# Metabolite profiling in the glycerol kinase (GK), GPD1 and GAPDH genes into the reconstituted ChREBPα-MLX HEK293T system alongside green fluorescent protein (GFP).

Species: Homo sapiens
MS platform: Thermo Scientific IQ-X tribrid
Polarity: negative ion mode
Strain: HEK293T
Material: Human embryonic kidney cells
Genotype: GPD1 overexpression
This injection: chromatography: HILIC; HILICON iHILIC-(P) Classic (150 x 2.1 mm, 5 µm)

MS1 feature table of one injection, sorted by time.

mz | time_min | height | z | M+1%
419.160 | 5.61 | 1.4e4 | - | -
380.905 | 5.61 | 1.4e4 | - | -
275.935 | 5.61 | 1.4e4 | - | -
244.041 | 5.61 | 1.4e4 | - | -
86.025 | 5.61 | 1.3e4 | - | -
116.072 | 5.64 | 2.0e5 | 1 | 6
110.899 | 5.64 | 2.0e5 | - | -
94.925 | 5.64 | 1.8e5 | - | -
209.934 | 5.64 | 1.3e5 | - | -
185.022 | 5.64 | 1.2e5 | - | -
246.057 | 5.64 | 1.1e5 | 1 | 9
198.954 | 5.64 | 1.0e5 | - | -
169.098 | 5.64 | 1.0e5 | 1 | 9
78.959 | 5.64 | 9.8e4 | - | -
287.125 | 5.64 | 9.4e4 | - | -
141.067 | 5.64 | 7.7e4 | - | -
101.024 | 5.64 | 6.2e4 | - | -
283.105 | 5.64 | 6.0e4 | - | -
132.946 | 5.64 | 5.6e4 | - | -
142.087 | 5.64 | 5.5e4 | - | -
211.931 | 5.64 | 5.1e4 | 1 | 17
671.326 | 5.64 | 5.0e4 | 1 | 37
114.020 | 5.64 | 4.2e4 | - | -
180.053 | 5.64 | 3.9e4 | - | -
274.104 | 5.64 | 3.8e4 | - | -
314.101 | 5.64 | 3.2e4 | - | -
174.947 | 5.64 | 3.1e4 | - | -
212.928 | 5.64 | 2.8e4 | - | -
329.922 | 5.64 | 2.6e4 | - | -
187.019 | 5.64 | 2.6e4 | - | -
197.958 | 5.64 | 2.5e4 | - | -
99.045 | 5.64 | 2.5e4 | - | -
301.140 | 5.64 | 2.4e4 | - | -
329.147 | 5.64 | 2.3e4 | - | -
275.104 | 5.64 | 2.1e4 | - | -
242.115 | 5.64 | 2.0e4 | - | -
228.099 | 5.64 | 1.8e4 | - | -
158.093 | 5.64 | 1.7e4 | - | -
253.019 | 5.64 | 1.7e4 | - | -
239.004 | 5.64 | 1.5e4 | - | -
350.948 | 5.64 | 1.4e4 | - | -
335.902 | 5.64 | 1.3e4 | - | -
233.078 | 5.66 | 1.2e5 | - | -
244.094 | 5.66 | 1.2e5 | 1 | 8
188.093 | 5.66 | 9.6e4 | 1 | 9
158.082 | 5.66 | 7.3e4 | - | -
143.046 | 5.66 | 4.0e4 | - | -
278.124 | 5.69 | 2.4e5 | 1 | 11
221.093 | 5.69 | 5.5e4 | - | -
330.096 | 5.69 | 1.8e4 | - | -
225.099 | 5.69 | 1.4e4 | - | -
283.068 | 5.71 | 7.9e4 | 1 | 14
319.045 | 5.71 | 2.9e4 | - | -
363.141 | 5.71 | 2.0e4 | - | -
70.946 | 5.74 | 1.8e4 | - | -
325.152 | 5.74 | 1.4e4 | - | -
109.041 | 5.77 | 2.7e4 | - | -
72.943 | 5.77 | 1.4e4 | - | -
219.014 | 5.79 | 2.7e4 | - | -
130.889 | 5.79 | 1.6e4 | - | -
215.067 | 5.82 | 1.8e5 | 1 | 9
237.024 | 5.82 | 1.5e5 | - | -
236.028 | 5.82 | 4.1e4 | - | -
259.075 | 5.82 | 2.0e4 | - | -
193.017 | 5.82 | 1.8e4 | - | -
128.892 | 5.82 | 1.4e4 | - | -
182.057 | 5.84 | 1.6e5 | 1 | 7
151.061 | 5.84 | 1.2e5 | 1 | 6
126.056 | 5.84 | 1.5e4 | - | -
254.038 | 5.87 | 1.9e5 | - | -
432.162 | 5.87 | 4.7e4 | 1 | 18
256.035 | 5.87 | 2.7e4 | - | -
142.973 | 5.87 | 2.4e4 | - | -
140.976 | 5.87 | 2.2e4 | - | -
295.097 | 5.87 | 1.7e4 | - | -
87.973 | 5.87 | 1.5e4 | - | -
311.115 | 5.90 | 2.0e5 | 1 | 11
171.066 | 5.90 | 8.7e4 | - | -
415.089 | 5.90 | 5.7e4 | 1 | 16
310.119 | 5.90 | 5.4e4 | - | -
152.048 | 5.90 | 5.2e4 | - | -
414.093 | 5.90 | 2.9e4 | - | -
352.088 | 5.90 | 2.8e4 | - | -
202.120 | 5.90 | 2.1e4 | - | -
192.038 | 5.90 | 1.9e4 | - | -
213.034 | 5.90 | 1.7e4 | - | -
127.076 | 5.90 | 1.7e4 | - | -
192.041 | 5.90 | 1.7e4 | - | -
396.098 | 5.90 | 1.4e4 | - | -
242.043 | 5.92 | 1.7e5 | 1 | 5
292.104 | 5.92 | 1.4e5 | - | -
226.083 | 5.92 | 1.2e5 | 1 | 9
332.016 | 5.92 | 7.1e4 | - | -
165.019 | 5.92 | 7.1e4 | - | -
185.022 | 5.92 | 6.8e4 | - | -
228.010 | 5.92 | 6.5e4 | - | -
177.057 | 5.92 | 5.3e4 | - | -
171.041 | 5.92 | 3.5e4 | - | -
265.015 | 5.92 | 2.7e4 | - | -
388.172 | 5.92 | 2.7e4 | - | -
